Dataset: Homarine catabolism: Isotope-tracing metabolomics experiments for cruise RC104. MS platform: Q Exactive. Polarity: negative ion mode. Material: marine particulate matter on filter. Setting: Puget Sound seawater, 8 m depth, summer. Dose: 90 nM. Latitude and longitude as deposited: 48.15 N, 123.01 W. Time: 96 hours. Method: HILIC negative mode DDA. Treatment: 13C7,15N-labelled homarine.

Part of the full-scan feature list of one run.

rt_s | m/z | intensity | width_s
1208 | 131.0351 | 1.4e5 | 6
1208 | 130.0398 | 1.2e5 | 20
1211 | 214.0808 | 1.2e5 | 10
1212 | 61.0007 | 1.2e5 | 12
1217 | 131.0351 | 1.2e5 | 8
1223 | 131.0351 | 1.5e5 | 22
1228 | 214.0807 | 1.3e5 | 20
1234 | 61.0004 | 1.3e5 | 24
1239 | 214.0800 | 1.2e5 | 18
1244 | 61.9870 | 7.5e5 | 9
1246 | 145.0508 | 2.1e5 | 20
1246 | 118.0398 | 1.2e5 | 14
1248 | 61.9951 | 1.7e6 | 36
1248 | 61.0167 | 1.4e5 | 15
1251 | 214.0807 | 1.3e5 | 28
1251 | 131.0351 | 1.3e5 | 18
1255 | 61.9870 | 7.8e5 | 8
1255 | 61.0006 | 1.4e5 | 8
1262 | 61.9870 | 7.1e5 | 14
1265 | 61.0004 | 1.2e5 | 11
1268 | 214.0808 | 1.2e5 | 27
1271 | 61.0166 | 1.4e5 | 6
1274 | 61.9870 | 7.1e5 | 10
1274 | 145.0508 | 1.8e5 | 19
1282 | 61.0004 | 1.2e5 | 10
1286 | 61.0166 | 1.4e5 | 6
1291 | 61.0168 | 1.3e5 | 14
1294 | 145.0508 | 2.2e5 | 24
1294 | 131.0351 | 1.4e5 | 19
1295 | 96.9587 | 4.5e5 | 6
1296 | 61.9870 | 7.2e5 | 16
1302 | 214.0808 | 1.1e5 | 15
1307 | 96.9587 | 6.8e5 | 5
1308 | 61.9870 | 7.0e5 | 16
1308 | 82.0285 | 2.3e5 | 75
1308 | 61.0169 | 1.1e5 | 22
1313 | 61.1149 | 1.2e5 | 46
1327 | 61.0004 | 1.3e5 | 29
1329 | 131.0351 | 1.3e5 | 42
1330 | 61.0169 | 1.3e5 | 9
1336 | 61.9870 | 6.6e5 | 18
1337 | 145.0508 | 2.8e5 | 49
1337 | 61.0004 | 1.2e5 | 13
1343 | 61.9870 | 6.8e5 | 5
1343 | 131.0351 | 1.3e5 | 5
1343 | 214.0806 | 1.2e5 | 16
1344 | 61.0168 | 1.5e5 | 5
1355 | 131.0351 | 1.7e5 | 16
1361 | 214.0803 | 1.2e5 | 11
1364 | 131.0351 | 2.2e5 | 22
1367 | 61.0007 | 1.3e5 | 12
1369 | 61.9870 | 6.4e5 | 7
1370 | 61.0166 | 1.3e5 | 9
1374 | 61.0170 | 1.4e5 | 7
1377 | 61.9870 | 6.2e5 | 5
1379 | 61.0167 | 1.7e5 | 7
1380 | 61.0006 | 1.4e5 | 5
1383 | 61.9870 | 6.5e5 | 13
1385 | 131.0351 | 2.1e5 | 5
1385 | 206.9517 | 1.3e5 | 386
1387 | 98.0234 | 3.1e5 | 23
1388 | 132.9831 | 6.1e5 | 426
1388 | 148.9607 | 4.6e5 | 459
1388 | 61.0005 | 1.5e5 | 14
1388 | 190.9740 | 1.3e5 | 422
1389 | 75.9932 | 3.2e5 | 139
1389 | 61.0168 | 2.0e5 | 6
1392 | 134.9807 | 1.6e5 | 308
1393 | 74.9925 | 2.4e6 | 550
1395 | 107.0237 | 6.2e5 | 16
1396 | 93.0081 | 3.6e5 | 12
1396 | 131.0351 | 2.8e5 | 16
1396 | 161.0458 | 1.7e5 | 19
1396 | 61.0169 | 1.6e5 | 14
1399 | 61.0165 | 1.3e5 | 5
1402 | 76.9900 | 3.6e5 | 266
1403 | 107.0237 | 6.3e5 | 7
1403 | 61.1149 | 1.5e5 | 19
1403 | 133.9839 | 1.5e5 | 268
1404 | 90.9700 | 3.1e6 | 555
1404 | 94.9917 | 5.3e5 | 183
1411 | 131.0351 | 2.8e5 | 6
1413 | 107.0237 | 1.0e6 | 12
1413 | 61.0004 | 2.6e5 | 18
1413 | 212.0940 | 1.3e5 | 45
1414 | 61.0007 | 2.3e5 | 9
1423 | 107.0350 | 1.7e6 | 61
1423 | 131.0351 | 3.7e5 | 13
1423 | 61.0166 | 2.6e5 | 8
1424 | 145.0508 | 7.0e5 | 61
1427 | 61.1149 | 1.8e5 | 11
1429 | 61.0166 | 1.9e5 | 12
1433 | 131.0351 | 3.6e5 | 11
1435 | 94.9792 | 7.9e5 | 6
1436 | 74.0234 | 9.5e5 | 27
1439 | 131.0351 | 3.2e5 | 11
1440 | 61.9951 | 3.0e6 | 183
1440 | 83.9928 | 1.1e5 | 42
1441 | 61.0166 | 3.4e5 | 10
1443 | 153.0294 | 2.3e5 | 37
